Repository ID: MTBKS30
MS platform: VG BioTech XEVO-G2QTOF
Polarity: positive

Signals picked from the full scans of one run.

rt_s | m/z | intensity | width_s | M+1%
140 | 111.019 | 3.3e2 | 4 | -
140 | 142.122 | 3.0e2 | 3 | -
140 | 182.986 | 3.3e2 | 2 | -
141 | 166.088 | 7.9e2 | 1 | -
141 | 130.007 | 2.9e2 | 3 | -
142 | 186.955 | 4.6e2 | 1 | -
142 | 202.948 | 4.1e2 | 1 | -
142 | 169.978 | 6.9e2 | 1 | -
142 | 195.122 | 3.1e2 | 2 | -
142 | 110.017 | 3.7e2 | 1 | -
143 | 171.993 | 3.0e2 | 1 | -
143 | 113.058 | 2.9e2 | 1 | -
144 | 141.955 | 3.8e2 | 2 | -
144 | 169.980 | 3.6e2 | 1 | -
144 | 169.049 | 3.1e2 | 2 | -
144 | 158.002 | 7.4e2 | 10 | -
144 | 202.105 | 3.3e2 | 1 | -
144 | 186.956 | 4.0e2 | 1 | -
145 | 518.139 | 4.0e2 | 1 | -
145 | 171.993 | 3.0e2 | 2 | -
145 | 169.976 | 3.4e2 | 2 | -
145 | 202.105 | 3.4e2 | 1 | -
146 | 221.120 | 3.2e2 | 2 | -
146 | 515.111 | 4.1e2 | 1 | -
146 | 202.950 | 4.0e2 | 4 | -
146 | 113.962 | 3.1e2 | 0 | -
146 | 747.166 | 3.5e2 | 1 | -
147 | 337.092 | 2.9e2 | 1 | -
147 | 158.081 | 4.6e2 | 2 | -
147 | 762.116 | 3.3e2 | 3 | -
147 | 516.114 | 3.0e2 | 1 | -
147 | 691.170 | 6.7e2 | 1 | -
147 | 747.138 | 4.3e2 | 2 | -
147 | 481.201 | 2.9e2 | 1 | 46
147 | 481.210 | 3.4e2 | 1 | -
147 | 111.019 | 3.3e2 | 3 | -
148 | 747.150 | 4.8e2 | 4 | -
148 | 705.166 | 4.6e2 | 1 | -
148 | 297.152 | 3.8e2 | 1 | -
148 | 353.082 | 3.0e2 | 1 | -
148 | 341.066 | 5.5e2 | 1 | -
148 | 220.119 | 4.9e2 | 1 | -
148 | 157.048 | 3.2e2 | 1 | -
148 | 707.182 | 5.5e2 | 2 | 43
148 | 736.151 | 2.9e2 | 1 | 46
148 | 710.207 | 4.7e2 | 1 | -
148 | 193.069 | 3.1e2 | 2 | -
148 | 327.104 | 4.7e2 | 1 | -
148 | 689.182 | 4.2e2 | 1 | -
149 | 726.221 | 4.4e2 | 2 | -
149 | 408.018 | 3.3e2 | 1 | -
149 | 710.197 | 5.8e2 | 1 | -
149 | 516.120 | 5.8e2 | 1 | -
149 | 273.060 | 7.0e2 | 2 | -
149 | 164.039 | 3.3e2 | 1 | -
149 | 327.110 | 5.5e2 | 1 | -
149 | 356.099 | 3.6e2 | 1 | 36
149 | 396.127 | 4.7e2 | 2 | 10
149 | 708.177 | 3.0e2 | 2 | -
149 | 710.187 | 5.0e2 | 0 | -
149 | 689.168 | 4.6e2 | 2 | -
149 | 157.049 | 4.9e2 | 1 | -
149 | 516.110 | 4.0e2 | 1 | -
149 | 337.099 | 5.4e2 | 1 | -
149 | 179.033 | 4.4e2 | 3 | -
149 | 110.020 | 4.0e2 | 3 | -
149 | 341.065 | 6.6e2 | 2 | -
149 | 139.037 | 3.4e2 | 2 | -
150 | 354.093 | 3.5e2 | 2 | -
150 | 518.156 | 3.0e2 | 1 | -
150 | 353.091 | 3.5e2 | 1 | -
150 | 327.108 | 4.5e2 | 1 | -
150 | 396.135 | 3.3e2 | 2 | -
150 | 273.061 | 5.0e2 | 1 | -
150 | 235.147 | 4.6e2 | 1 | -
150 | 516.119 | 4.9e2 | 1 | -
150 | 689.173 | 4.6e2 | 2 | -
150 | 762.112 | 3.8e2 | 1 | -
150 | 181.048 | 3.6e2 | 4 | -
150 | 327.104 | 5.2e2 | 1 | -
150 | 500.124 | 3.2e2 | 2 | -
150 | 747.163 | 3.2e2 | 1 | -
150 | 135.044 | 3.0e2 | 2 | -
150 | 320.169 | 5.5e2 | 2 | -
150 | 341.070 | 5.1e2 | 1 | -
150 | 706.170 | 5.1e2 | 1 | -
150 | 296.145 | 3.4e2 | 1 | -
151 | 113.962 | 2.9e2 | 1 | -
151 | 235.140 | 5.4e2 | 1 | -
151 | 707.176 | 5.3e2 | 2 | -
151 | 182.985 | 3.3e2 | 2 | -
151 | 353.086 | 3.1e2 | 1 | -
151 | 141.957 | 4.1e2 | 4 | -
151 | 142.123 | 3.6e2 | 0 | -
151 | 298.163 | 3.8e2 | 3 | 21
151 | 705.163 | 4.9e2 | 1 | -
152 | 186.956 | 4.3e2 | 4 | -
152 | 202.955 | 4.0e2 | 1 | -
152 | 169.973 | 2.9e2 | 1 | -
153 | 691.193 | 3.5e2 | 1 | -
153 | 707.186 | 2.9e2 | 1 | -
153 | 709.183 | 3.0e2 | 1 | -
153 | 182.981 | 3.8e2 | 1 | -
153 | 128.950 | 5.5e2 | 1 | -
153 | 691.181 | 3.8e2 | 2 | -
154 | 169.978 | 3.0e2 | 1 | -
154 | 709.193 | 3.6e2 | 2 | 40
154 | 709.207 | 3.4e2 | 2 | -
154 | 342.209 | 3.7e2 | 2 | -
154 | 342.213 | 5.3e2 | 1 | -
154 | 335.108 | 3.8e2 | 1 | -
154 | 111.019 | 3.3e2 | 1 | -
155 | 202.950 | 3.4e2 | 1 | -
155 | 105.070 | 3.0e2 | 1 | -
155 | 202.952 | 3.8e2 | 1 | -
155 | 709.183 | 3.5e2 | 1 | -
155 | 130.966 | 7.9e2 | 5 | -
156 | 515.114 | 3.5e2 | 4 | -
156 | 691.199 | 3.1e2 | 2 | -
156 | 308.093 | 2.9e2 | 4 | -
156 | 691.184 | 4.5e2 | 3 | -
156 | 141.958 | 3.7e2 | 3 | -
156 | 186.953 | 3.6e2 | 2 | -
156 | 202.949 | 3.4e2 | 3 | -
157 | 709.191 | 4.0e2 | 2 | 55
158 | 325.067 | 3.7e2 | 1 | -
158 | 408.001 | 3.3e2 | 1 | -
158 | 408.013 | 6.3e2 | 2 | -
159 | 355.105 | 8.0e2 | 2 | -
159 | 449.038 | 7.9e2 | 2 | -
159 | 379.056 | 2.9e2 | 1 | -
159 | 157.049 | 5.9e2 | 1 | -
159 | 180.040 | 3.8e2 | 1 | -
159 | 165.047 | 3.2e2 | 0 | -
159 | 760.094 | 3.2e2 | 2 | -
159 | 288.011 | 4.2e2 | 1 | -
159 | 193.070 | 6.0e2 | 1 | -
159 | 180.036 | 3.8e2 | 2 | -
159 | 761.093 | 3.4e2 | 0 | -
159 | 395.059 | 3.2e2 | 1 | -
159 | 145.025 | 4.1e2 | 1 | -
159 | 157.046 | 3.6e2 | 1 | -
159 | 193.066 | 3.3e2 | 1 | -
159 | 1117.199 | 3.2e2 | 1 | -
160 | 337.094 | 3.4e2 | 1 | -
160 | 394.058 | 5.4e2 | 2 | -
160 | 130.046 | 3.0e2 | 1 | -
160 | 391.041 | 6.8e2 | 3 | -
160 | 1114.200 | 3.4e2 | 1 | -
160 | 357.099 | 3.3e2 | 1 | -
160 | 288.018 | 5.4e2 | 3 | 17
160 | 177.056 | 4.3e2 | 1 | -
160 | 707.175 | 3.6e2 | 1 | -
160 | 728.165 | 3.4e2 | 1 | 38
160 | 761.101 | 2.9e2 | 1 | -
161 | 400.146 | 4.8e2 | 1 | -
161 | 495.229 | 3.6e2 | 2 | -
161 | 298.099 | 3.2e2 | 3 | -
161 | 135.046 | 2.9e2 | 3 | -
161 | 335.080 | 4.4e2 | 1 | -
161 | 142.123 | 3.6e2 | 1 | -
161 | 499.124 | 7.2e2 | 1 | -
161 | 517.136 | 5.5e2 | 2 | -
161 | 338.092 | 4.3e2 | 1 | -
161 | 1114.186 | 4.1e2 | 1 | -
161 | 130.049 | 3.6e2 | 1 | -
161 | 601.092 | 3.2e2 | 1 | -
161 | 1115.196 | 6.5e2 | 2 | -
161 | 1472.309 | 4.1e2 | 1 | -
161 | 689.176 | 3.7e2 | 1 | -
161 | 157.048 | 3.4e2 | 1 | -
161 | 186.055 | 3.0e2 | 2 | -
162 | 177.053 | 4.3e2 | 2 | -
162 | 335.074 | 4.9e2 | 2 | -
162 | 1471.296 | 4.4e2 | 2 | -
162 | 288.007 | 2.9e2 | 1 | -
162 | 182.984 | 2.9e2 | 1 | -
162 | 497.105 | 6.8e2 | 2 | -
162 | 500.131 | 3.4e2 | 1 | 28
162 | 728.177 | 3.1e2 | 1 | 68
162 | 551.116 | 2.9e2 | 2 | 41
162 | 1118.204 | 7.8e2 | 2 | -
162 | 394.064 | 6.0e2 | 1 | -
162 | 288.017 | 5.9e2 | 1 | -
162 | 1116.230 | 5.2e2 | 2 | -
162 | 1114.199 | 5.2e2 | 2 | -
162 | 135.042 | 4.3e2 | 4 | -
162 | 709.200 | 5.5e2 | 2 | -
162 | 707.184 | 6.3e2 | 1 | -
162 | 1119.219 | 4.5e2 | 3 | -
162 | 401.164 | 3.9e2 | 2 | -
162 | 1470.311 | 3.6e2 | 1 | -
163 | 1115.192 | 5.6e2 | 1 | -
163 | 449.199 | 4.3e2 | 2 | -
163 | 307.081 | 4.2e2 | 1 | -
163 | 1471.296 | 3.4e2 | 1 | -
163 | 601.082 | 3.9e2 | 1 | 27
163 | 288.015 | 5.5e2 | 3 | -
163 | 762.095 | 4.2e2 | 1 | -
163 | 692.179 | 3.4e2 | 1 | -
